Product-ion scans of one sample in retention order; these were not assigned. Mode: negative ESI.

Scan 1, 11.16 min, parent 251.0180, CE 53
>25% | 124.009, 79.958, 81.954, 126.004
<25% | 179.151

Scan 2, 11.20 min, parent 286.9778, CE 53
>25% | 79.958, 124.009

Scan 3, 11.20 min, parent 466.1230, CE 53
>25% | 79.958, 124.009
<25% | 91.972, 51.068

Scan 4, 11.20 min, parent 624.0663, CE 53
>25% | 124.009, 79.958
<25% | 91.975, 72.922, 337.040, 143.955, 78.113, 56.968

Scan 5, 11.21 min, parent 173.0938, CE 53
>25% | 173.094
<25% | 154.949, 162.008, 63.915, 91.973, 138.977

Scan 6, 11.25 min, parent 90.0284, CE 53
>25% | 90.028
<25% | 54.097

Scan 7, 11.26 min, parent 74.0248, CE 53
>25% | 74.025
<25% | 52.038, 51.053

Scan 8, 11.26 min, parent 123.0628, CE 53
>25% | 77.029, 75.013, 123.063, 79.958
<25% | 91.974

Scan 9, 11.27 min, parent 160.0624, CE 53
>25% | 116.073, 160.063, 142.052
<25% | 138.893

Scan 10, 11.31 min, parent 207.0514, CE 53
>25% | 130.501, 81.658, 95.992, 102.451

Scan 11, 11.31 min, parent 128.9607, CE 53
>25% | 91.975, 92.057, 84.944, 63.002

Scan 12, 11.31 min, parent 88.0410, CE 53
>25% | 88.041
<25% | 54.193, 67.406, 59.071, 63.884

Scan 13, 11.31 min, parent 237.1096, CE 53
>25% | 118.052, 74.025, 72.009
<25% | 55.012

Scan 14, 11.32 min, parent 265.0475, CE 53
>25% | 79.958, 124.009
<25% | 265.048, 219.890, 65.008

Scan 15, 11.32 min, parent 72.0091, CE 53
>25% | 72.009, 54.761

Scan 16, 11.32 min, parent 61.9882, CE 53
>25% | 61.988

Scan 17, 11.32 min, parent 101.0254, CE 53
>25% | 101.026, 73.030, 59.014, 91.973, 55.019

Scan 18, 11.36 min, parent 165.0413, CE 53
>25% | 61.024, 85.639, 120.455, 146.657, 61.289

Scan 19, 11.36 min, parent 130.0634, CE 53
>25% | 88.041

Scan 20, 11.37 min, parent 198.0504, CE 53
>25% | 88.041
<25% | 130.063

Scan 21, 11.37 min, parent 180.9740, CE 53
>25% | 112.987, 107.100, 130.462, 163.448, 152.377
<25% | 63.175, 61.713

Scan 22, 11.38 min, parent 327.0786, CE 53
>25% | 118.053, 74.025, 259.091, 72.009, 322.333, 156.944, 71.084, 98.881

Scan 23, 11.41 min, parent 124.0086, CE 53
>25% | 79.958, 124.009
<25% | 69.105, 104.906, 110.718, 61.471

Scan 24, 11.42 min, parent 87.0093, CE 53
>25% | 87.010
<25% | 53.770, 64.726, 71.070, 53.711

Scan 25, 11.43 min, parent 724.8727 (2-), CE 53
>25% | 112.987, 588.898, 452.923
<25% | 520.910, 656.887, 316.948, 384.936, 180.974, 248.960, 724.873

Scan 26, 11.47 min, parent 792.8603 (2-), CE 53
>25% | 112.987, 656.886, 520.910, 588.898
<25% | 724.874, 452.922, 384.936, 180.974, 792.861, 248.961

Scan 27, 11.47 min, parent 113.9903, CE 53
>25% | 91.974, 94.842, 65.851, 59.586, 83.806, 58.416
<25% | 66.967

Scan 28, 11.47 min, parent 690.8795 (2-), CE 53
>25% | 112.987
<25% | 180.974, 588.900, 520.912, 316.949, 724.874, 248.961, 656.891, 384.936, 860.846

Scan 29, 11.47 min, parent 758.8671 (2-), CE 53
>25% | 112.987
<25% | 248.961, 792.862, 384.934, 452.922, 928.839, 860.847, 316.948, 724.874, 180.975

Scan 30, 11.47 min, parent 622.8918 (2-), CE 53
>25% | 91.973, 145.560, 385.742, 185.135, 385.249, 603.697, 114.365, 112.986
<25% | 130.328

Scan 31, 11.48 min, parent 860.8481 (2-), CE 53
>25% | 588.898, 724.873, 656.886, 792.861, 180.974, 248.960, 452.923
<25% | 520.910, 860.851, 316.947

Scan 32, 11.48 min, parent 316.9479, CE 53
>25% | 112.987, 113.990, 91.977, 91.972, 249.966, 296.334
<25% | 121.893, 68.085, 57.072

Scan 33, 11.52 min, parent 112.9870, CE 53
>25% | 84.991, 91.975, 112.988, 79.828

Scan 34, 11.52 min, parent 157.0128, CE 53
>25% | 89.025
<25% | 91.974

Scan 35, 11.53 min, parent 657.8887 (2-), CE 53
>25% | 112.987, 521.913, 113.990
<25% | 385.938, 384.935, 91.976, 520.914, 589.903, 453.927, 452.924

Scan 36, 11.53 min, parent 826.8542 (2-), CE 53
>25% | 248.961, 1064.812, 996.822, 1132.795, 928.837, 860.854, 180.974, 724.882, 792.862, 1200.781

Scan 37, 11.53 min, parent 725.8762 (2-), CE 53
>25% | 112.987, 589.902
<25% | 453.928, 113.990, 452.923, 521.915, 520.911, 588.900, 657.888, 248.961

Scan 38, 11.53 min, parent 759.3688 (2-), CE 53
>25% | 112.987
<25% | 248.961, 928.837, 588.899, 180.974, 792.861, 724.879, 316.948, 452.922, 384.938

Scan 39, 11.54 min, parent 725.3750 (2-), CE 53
>25% | 112.987, 588.899, 452.923
<25% | 520.910, 316.947, 656.884, 384.935, 180.974, 248.961

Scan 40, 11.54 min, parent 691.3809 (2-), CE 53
>25% | 112.987
<25% | 588.898, 248.960, 520.914, 316.948, 656.891, 452.925, 724.874, 792.864, 860.851

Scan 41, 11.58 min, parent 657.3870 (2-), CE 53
>25% | 112.987, 520.910, 384.935
<25% | 452.923, 588.898, 316.948, 248.960

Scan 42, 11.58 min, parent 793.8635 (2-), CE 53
>25% | 112.987, 657.890, 521.912
<25% | 589.900, 520.910, 113.990, 588.898, 793.868, 725.878, 248.961

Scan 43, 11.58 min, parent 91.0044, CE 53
>25% | 70.524, 71.777, 71.288, 74.504, 77.423

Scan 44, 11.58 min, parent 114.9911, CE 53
>25% | 91.975, 81.735
<25% | 86.378, 89.292, 97.026, 88.198, 61.899, 56.444

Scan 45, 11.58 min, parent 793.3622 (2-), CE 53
>25% | 112.987, 656.885, 520.910, 588.898
<25% | 724.875, 384.936, 248.960, 180.974, 452.922, 316.948

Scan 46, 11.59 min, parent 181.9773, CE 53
>25% | 91.978, 91.972, 135.501, 115.584, 116.416, 68.848, 65.635, 109.042, 70.705, 51.536

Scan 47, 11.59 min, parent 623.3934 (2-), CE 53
>25% | 91.974, 270.296, 143.736, 302.732, 126.926

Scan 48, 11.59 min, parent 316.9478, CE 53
>25% | 91.976, 88.572, 136.510, 72.498, 52.651, 139.942, 72.309
<25% | 52.071

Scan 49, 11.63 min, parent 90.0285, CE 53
>25% | 90.028
<25% | 78.620, 60.191, 64.946, 59.677, 71.379, 54.720

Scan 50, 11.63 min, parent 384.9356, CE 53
>25% | 91.974, 261.541, 63.266, 130.017, 68.698, 133.920

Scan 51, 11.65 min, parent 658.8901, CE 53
>25% | 112.987
<25% | 114.991, 384.072, 454.925, 639.488, 329.991, 221.210, 475.681, 184.797, 57.068

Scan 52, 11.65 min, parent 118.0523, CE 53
>25% | 74.025, 72.009, 118.052
<25% | 59.018

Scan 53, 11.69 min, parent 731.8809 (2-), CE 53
>25% | 112.987, 1220.436, 227.949, 195.337, 623.794, 229.912, 299.239, 318.115, 297.407, 156.479

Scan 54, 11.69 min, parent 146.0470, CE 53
>25% | 102.057, 128.037, 146.047

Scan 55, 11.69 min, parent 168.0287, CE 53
>25% | 168.029, 100.041
<25% | 91.973, 98.026, 52.058, 54.052

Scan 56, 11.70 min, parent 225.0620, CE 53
>25% | 91.973, 80.574, 203.290, 106.824, 64.443, 147.763, 67.882, 52.875, 52.463, 60.363

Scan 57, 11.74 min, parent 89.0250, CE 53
>25% | 89.025
<25% | 71.014, 87.009

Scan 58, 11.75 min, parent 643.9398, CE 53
>25% | 168.029, 100.042, 236.016
<25% | 91.975, 507.964, 140.034, 439.973

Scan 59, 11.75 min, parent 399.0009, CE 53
>25% | 127.053, 112.987, 91.973, 91.978
<25% | 331.015, 89.865, 161.049, 88.882

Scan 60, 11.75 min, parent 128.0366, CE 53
>25% | 128.037, 91.972, 91.977, 116.534, 63.650, 71.820, 69.695
<25% | 107.353, 87.234, 52.242

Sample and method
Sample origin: Rattus norvegicus
Mass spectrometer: Thermo Q Exactive Orbitrap
Time: 3 weeks treatment
Treatment: fluoxetine
Dose: 15 mg/kg/day
Health: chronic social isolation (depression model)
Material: serum
Run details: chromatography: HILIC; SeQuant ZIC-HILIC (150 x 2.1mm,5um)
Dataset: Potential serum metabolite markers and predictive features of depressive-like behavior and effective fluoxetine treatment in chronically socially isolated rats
